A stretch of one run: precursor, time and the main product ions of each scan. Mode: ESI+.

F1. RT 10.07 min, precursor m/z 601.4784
89.0815(5) / 221.0747(4) / 286.3170(5) / 303.2283(6) / 313.1800(4) / 317.2117(4) / 321.2384(52) / 322.2458(6) / 430.2963(4) / 601.4785(100)

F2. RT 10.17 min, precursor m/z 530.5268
110.0749(17) / 163.1531(18) / 241.2146(29) / 268.3084(19) / 270.2752(22) / 284.2679(28) / 446.3741(20) / 473.3973(25) / 528.5525(26) / 530.5276(100)

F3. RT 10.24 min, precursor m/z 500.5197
95.0916(26) / 127.0780(23) / 135.0052(20) / 135.0422(25) / 284.2593(34) / 302.2639(72) / 303.2794(24) / 498.4151(23) / 498.4957(33) / 500.5209(100)

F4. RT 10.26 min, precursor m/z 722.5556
184.0724(100) / 337.2748(15) / 361.2942(11) / 542.4882(26) / 577.5140(11) / 578.5151(13) / 666.4831(34) / 681.4723(10) / 719.8152(13) / 722.5476(45)

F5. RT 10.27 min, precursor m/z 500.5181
124.0907(12) / 184.9791(14) / 233.0765(18) / 284.2571(27) / 302.2688(21) / 343.2888(13) / 457.3969(15) / 498.4698(16) / 498.5713(15) / 500.5179(100)

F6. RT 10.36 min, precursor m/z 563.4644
281.2929(24) / 282.3144(53) / 284.2914(45) / 429.3297(39) / 443.4250(29) / 502.3907(40) / 503.4476(59) / 561.4088(38) / 561.4491(60) / 563.4617(100)

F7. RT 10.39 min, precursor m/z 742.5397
111.1203(24) / 120.9662(23) / 164.0064(100) / 184.0710(32) / 232.1355(22) / 251.0891(23) / 601.5180(50) / 603.5325(29) / 605.5472(45) / 697.4638(22)

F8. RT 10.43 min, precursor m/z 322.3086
97.0529(11) / 124.0753(12) / 126.0940(10) / 133.0262(11) / 136.0467(12) / 191.1812(14) / 239.1099(11) / 268.1647(10) / 293.1459(15) / 322.3100(100)

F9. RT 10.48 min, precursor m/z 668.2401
118.0866(71) / 162.1035(73) / 258.1454(66) / 260.1655(67) / 264.2819(78) / 269.1028(79) / 538.6061(83) / 665.4364(80) / 665.5175(100) / 666.6046(100)

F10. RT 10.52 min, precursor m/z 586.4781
132.1049(12) / 176.0557(10) / 258.2733(13) / 307.1888(11) / 334.1993(10) / 511.1006(11) / 583.5928(10) / 584.5352(13) / 584.6063(12) / 586.4806(100)

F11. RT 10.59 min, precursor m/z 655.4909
179.0695(21) / 207.0617(10) / 225.0739(100) / 252.2638(10) / 264.1203(12) / 264.2648(24) / 265.2763(10) / 287.3141(15) / 375.2513(10) / 655.4924(58)

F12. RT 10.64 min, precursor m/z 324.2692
116.0517(13) / 142.0846(10) / 167.1430(7) / 168.0798(7) / 252.1688(7) / 277.1279(9) / 282.1759(9) / 292.3049(8) / 310.1299(9) / 324.2703(100)

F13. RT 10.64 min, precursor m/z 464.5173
135.1204(12) / 153.0656(14) / 165.0949(13) / 211.1969(12) / 242.2751(23) / 254.2809(25) / 270.3082(15) / 377.3570(11) / 385.3501(12) / 464.5160(100)

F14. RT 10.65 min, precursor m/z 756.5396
183.9370(11) / 184.0727(100) / 185.0711(10) / 246.1476(12) / 339.1651(9) / 438.4964(10) / 466.4355(9) / 712.4714(11) / 753.5793(9) / 756.5388(92)

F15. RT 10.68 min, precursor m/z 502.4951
110.0687(20) / 111.0343(19) / 124.0885(21) / 139.1127(20) / 141.1317(21) / 250.1794(19) / 253.0573(22) / 500.3616(25) / 500.5163(100) / 502.4924(74)

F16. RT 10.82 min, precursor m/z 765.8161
184.0723(14) / 260.1640(100) / 261.1685(21) / 286.1814(7) / 288.1961(11) / 480.5119(47) / 481.5170(16) / 482.5208(5) / 508.5465(20) / 627.5362(13)

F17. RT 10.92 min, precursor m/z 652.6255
93.0768(11) / 109.0984(15) / 172.0885(12) / 250.2485(15) / 252.2653(37) / 262.2858(11) / 264.2675(100) / 265.2705(33) / 510.5524(13) / 634.6024(16)

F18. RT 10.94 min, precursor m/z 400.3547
121.1025(9) / 137.1314(8) / 172.1305(13) / 173.1301(9) / 210.1325(8) / 239.9464(8) / 284.2632(11) / 284.3192(13) / 384.3310(10) / 400.3554(100)

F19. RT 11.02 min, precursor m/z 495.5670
129.1206(19) / 226.2534(30) / 240.2788(18) / 244.2623(51) / 254.2836(22) / 272.2972(37) / 379.7823(18) / 422.3900(30) / 492.5457(22) / 495.5682(100)

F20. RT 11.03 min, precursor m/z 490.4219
98.9900(22) / 111.1200(17) / 155.1461(18) / 193.1622(15) / 238.2618(14) / 242.2768(14) / 254.2454(100) / 255.2518(24) / 444.3640(14) / 490.4178(69)

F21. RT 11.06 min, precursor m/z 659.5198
177.1262(10) / 252.2661(14) / 259.1685(12) / 263.2380(11) / 264.2714(18) / 292.2647(10) / 576.5378(12) / 657.5070(100) / 657.6411(10) / 659.5168(46)

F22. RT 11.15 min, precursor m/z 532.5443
97.1006(23) / 123.0919(16) / 158.9679(15) / 193.1626(15) / 270.3204(19) / 284.2917(27) / 529.5576(19) / 530.4621(23) / 530.5286(24) / 532.5414(100)

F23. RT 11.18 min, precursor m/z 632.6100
140.0828(13) / 158.9629(13) / 160.1054(14) / 264.2703(19) / 286.3109(18) / 307.1554(14) / 355.3040(16) / 510.5646(29) / 521.2169(13) / 632.6131(100)

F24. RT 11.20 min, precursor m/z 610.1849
147.0644(19) / 221.0802(21) / 239.0925(21) / 266.9971(32) / 284.2937(19) / 285.0079(24) / 299.0596(34) / 355.0677(100) / 356.0700(28) / 357.0660(29)

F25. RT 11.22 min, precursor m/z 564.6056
149.0214(27) / 268.2964(42) / 282.3141(69) / 283.3148(24) / 284.2921(29) / 299.3029(23) / 309.3247(20) / 506.5623(29) / 562.5927(22) / 564.6081(100)

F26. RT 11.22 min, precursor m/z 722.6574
130.1619(16) / 144.1037(15) / 184.0711(25) / 260.1627(19) / 522.5999(22) / 542.4941(16) / 578.5162(17) / 666.4789(16) / 719.6559(22) / 722.6552(100)

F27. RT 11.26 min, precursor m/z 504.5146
97.0986(5) / 127.0377(5) / 147.1167(5) / 186.0270(5) / 239.2605(5) / 294.3144(5) / 334.3897(5) / 417.2512(7) / 501.5199(7) / 504.5158(100)

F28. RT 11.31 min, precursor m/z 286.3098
118.0672(54) / 146.0768(32) / 147.0650(33) / 163.1201(32) / 175.0627(86) / 176.0638(30) / 186.0528(100) / 188.0745(56) / 189.0787(42) / 200.0582(30)

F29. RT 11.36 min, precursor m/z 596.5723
115.0876(27) / 254.2822(38) / 264.2646(100) / 282.2766(48) / 282.3114(29) / 311.2935(23) / 492.5524(48) / 524.5838(20) / 548.6091(19) / 594.6461(26)

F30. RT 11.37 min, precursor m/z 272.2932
131.0641(16) / 148.0879(40) / 163.0873(17) / 173.0782(17) / 173.0956(19) / 175.0600(24) / 184.1718(17) / 200.9057(17) / 228.1227(18) / 230.1407(100)

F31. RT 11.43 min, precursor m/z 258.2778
109.0990(11) / 116.1098(11) / 147.0675(24) / 159.0982(14) / 175.0618(100) / 176.0648(11) / 186.0486(10) / 187.0533(12) / 188.0653(24) / 190.0833(16)

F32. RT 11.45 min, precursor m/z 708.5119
184.0754(23) / 551.3309(54) / 552.3384(35) / 607.3898(100) / 608.3974(45) / 609.3913(23) / 609.4037(21) / 663.4548(62) / 664.4532(59) / 665.4612(25)

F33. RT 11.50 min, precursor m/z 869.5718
150.0648(16) / 165.1126(29) / 203.1282(10) / 204.1183(9) / 205.0483(7) / 206.1287(14) / 207.1232(100) / 208.1069(25) / 209.1065(45) / 685.4291(7)

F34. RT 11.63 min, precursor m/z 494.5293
175.1160(5) / 242.2432(7) / 242.2874(7) / 244.2585(6) / 254.2836(7) / 258.2775(5) / 272.2942(8) / 282.3114(9) / 492.5537(52) / 494.5290(100)

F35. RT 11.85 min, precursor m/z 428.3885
145.0985(10) / 207.1325(8) / 235.0728(9) / 241.2699(9) / 263.2041(13) / 296.3304(15) / 385.2658(11) / 385.2931(12) / 426.3480(10) / 428.3898(100)

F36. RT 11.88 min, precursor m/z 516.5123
91.0568(9) / 124.1128(9) / 223.1012(13) / 291.1918(9) / 306.1246(9) / 457.4032(10) / 513.5636(15) / 514.3839(9) / 514.5334(100) / 516.5113(11)

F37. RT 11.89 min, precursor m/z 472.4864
148.1091(4) / 198.1422(4) / 226.0772(6) / 241.2735(5) / 244.2892(6) / 287.1620(4) / 469.5448(21) / 470.3730(6) / 470.5461(18) / 472.4862(100)

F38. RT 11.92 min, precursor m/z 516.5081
135.0029(11) / 152.0814(11) / 194.1529(10) / 260.2835(13) / 276.9301(10) / 425.2480(11) / 493.5489(11) / 513.5758(14) / 514.5343(100) / 514.6238(12)

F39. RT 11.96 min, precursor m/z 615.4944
132.1004(25) / 139.1525(17) / 227.1907(17) / 334.3422(19) / 482.5261(16) / 557.5017(18) / 612.6411(31) / 613.5486(23) / 613.6418(20) / 615.4951(100)

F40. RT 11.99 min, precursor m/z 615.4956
103.0759(15) / 123.0939(15) / 124.0902(15) / 197.0749(16) / 209.1195(18) / 286.3157(20) / 445.2825(15) / 612.6447(19) / 613.6319(16) / 615.4974(100)

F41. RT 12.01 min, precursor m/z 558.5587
122.0422(18) / 260.1651(16) / 271.2893(14) / 325.1702(14) / 516.5144(33) / 518.5132(17) / 542.5328(16) / 556.5403(20) / 556.5783(18) / 558.5623(100)

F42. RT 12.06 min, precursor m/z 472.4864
162.9945(5) / 163.1473(4) / 272.0362(4) / 282.1551(4) / 417.3285(4) / 469.5410(11) / 470.3595(5) / 470.3896(5) / 470.5452(5) / 472.4866(100)

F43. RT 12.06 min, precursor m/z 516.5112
124.0908(8) / 191.1785(9) / 268.2975(10) / 276.2294(8) / 312.8219(8) / 354.2144(9) / 513.4696(12) / 513.5663(16) / 514.5346(100) / 516.5095(23)

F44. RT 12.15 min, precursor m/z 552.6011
254.2837(54) / 264.2675(55) / 265.2704(20) / 268.2963(21) / 270.3166(21) / 282.3134(100) / 283.3174(21) / 492.5471(36) / 550.6288(66) / 552.6080(34)

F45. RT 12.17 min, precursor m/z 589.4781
125.0890(33) / 179.1237(34) / 222.1489(34) / 258.2856(33) / 273.1515(36) / 354.3483(35) / 466.5334(62) / 570.5692(48) / 587.4998(62) / 589.4777(100)

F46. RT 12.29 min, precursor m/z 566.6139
254.2856(14) / 282.2829(12) / 282.3136(100) / 283.3157(13) / 286.3068(10) / 510.5569(20) / 520.5798(51) / 521.5790(23) / 564.6107(22) / 566.6172(15)

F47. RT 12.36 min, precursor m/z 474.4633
141.1008(11) / 153.0978(10) / 163.0717(10) / 259.1267(11) / 383.1880(11) / 412.2145(9) / 427.2464(9) / 427.3022(11) / 472.4046(11) / 472.4853(100)

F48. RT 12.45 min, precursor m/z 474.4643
124.0885(11) / 132.9895(14) / 154.0958(11) / 165.1142(10) / 176.0828(14) / 181.1224(11) / 239.1376(11) / 240.1223(11) / 338.1665(12) / 472.4853(100)

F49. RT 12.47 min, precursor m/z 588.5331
286.3089(18) / 307.3121(31) / 308.2953(66) / 309.2951(17) / 325.3228(27) / 585.5283(68) / 585.5917(18) / 586.5399(36) / 586.5830(20) / 588.5329(100)

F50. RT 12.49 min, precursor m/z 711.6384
132.1061(8) / 164.0227(8) / 247.1658(7) / 258.1526(10) / 260.1628(100) / 261.1631(17) / 452.4817(14) / 645.5383(20) / 708.6395(8) / 709.6295(8)

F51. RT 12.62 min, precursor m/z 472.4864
179.1452(13) / 181.0821(11) / 208.0916(11) / 227.2505(11) / 255.1358(12) / 255.2882(11) / 287.1823(16) / 401.2537(12) / 469.5185(16) / 472.4844(100)

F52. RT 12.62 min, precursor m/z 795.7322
258.1487(12) / 260.1631(100) / 261.1650(16) / 262.1757(9) / 276.1596(4) / 510.5479(5) / 522.5932(9) / 523.1176(6) / 536.5856(5) / 537.5789(10)

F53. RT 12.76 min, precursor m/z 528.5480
121.1061(15) / 135.1068(17) / 254.2868(16) / 268.3037(21) / 286.2997(24) / 493.5516(19) / 508.5668(24) / 525.5922(94) / 526.5929(23) / 528.5523(100)

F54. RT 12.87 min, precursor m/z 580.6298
254.2798(57) / 255.2874(27) / 282.3135(100) / 283.3157(31) / 284.2967(22) / 298.3080(24) / 492.5479(47) / 520.5742(26) / 522.5963(28) / 578.6185(28)

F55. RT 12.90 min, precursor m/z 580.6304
254.2824(97) / 255.2832(33) / 256.2602(26) / 282.3142(100) / 311.2946(31) / 492.5525(23) / 493.5616(25) / 520.5809(34) / 521.5746(27) / 578.6641(34)

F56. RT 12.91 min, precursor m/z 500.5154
226.2833(10) / 247.1747(9) / 272.3241(10) / 283.3176(11) / 286.3052(11) / 301.1430(12) / 432.3026(10) / 497.5735(100) / 498.5717(38) / 500.5200(61)

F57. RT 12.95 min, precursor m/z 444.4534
95.0894(14) / 133.0878(15) / 135.0026(12) / 163.0005(13) / 176.0718(12) / 179.0066(12) / 227.0734(14) / 262.2140(12) / 372.2424(13) / 444.4552(100)

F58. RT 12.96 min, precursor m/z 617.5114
201.0860(18) / 221.1076(21) / 264.2692(24) / 276.1402(19) / 305.2469(14) / 306.2760(26) / 439.2088(14) / 600.5125(15) / 615.6342(14) / 617.5103(100)

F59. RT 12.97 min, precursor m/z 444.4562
139.1174(6) / 151.0755(8) / 193.0052(6) / 238.1334(5) / 359.0422(6) / 375.0909(7) / 402.2145(7) / 441.3574(6) / 442.2971(7) / 444.4565(100)

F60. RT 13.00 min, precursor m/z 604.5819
183.0836(20) / 234.2110(17) / 256.0581(18) / 284.2928(28) / 294.3080(18) / 471.3348(19) / 494.5764(19) / 562.6166(23) / 602.5723(20) / 604.5828(100)

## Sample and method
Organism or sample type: Homo sapiens
Acquired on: maXis
Run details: clinical group: cystic fibrosis; dose: pH 6.5; treatment: culture in medium at set pH; material: cystic fibrosis sputum
Study: WinCF pH Experiment Dec 2015
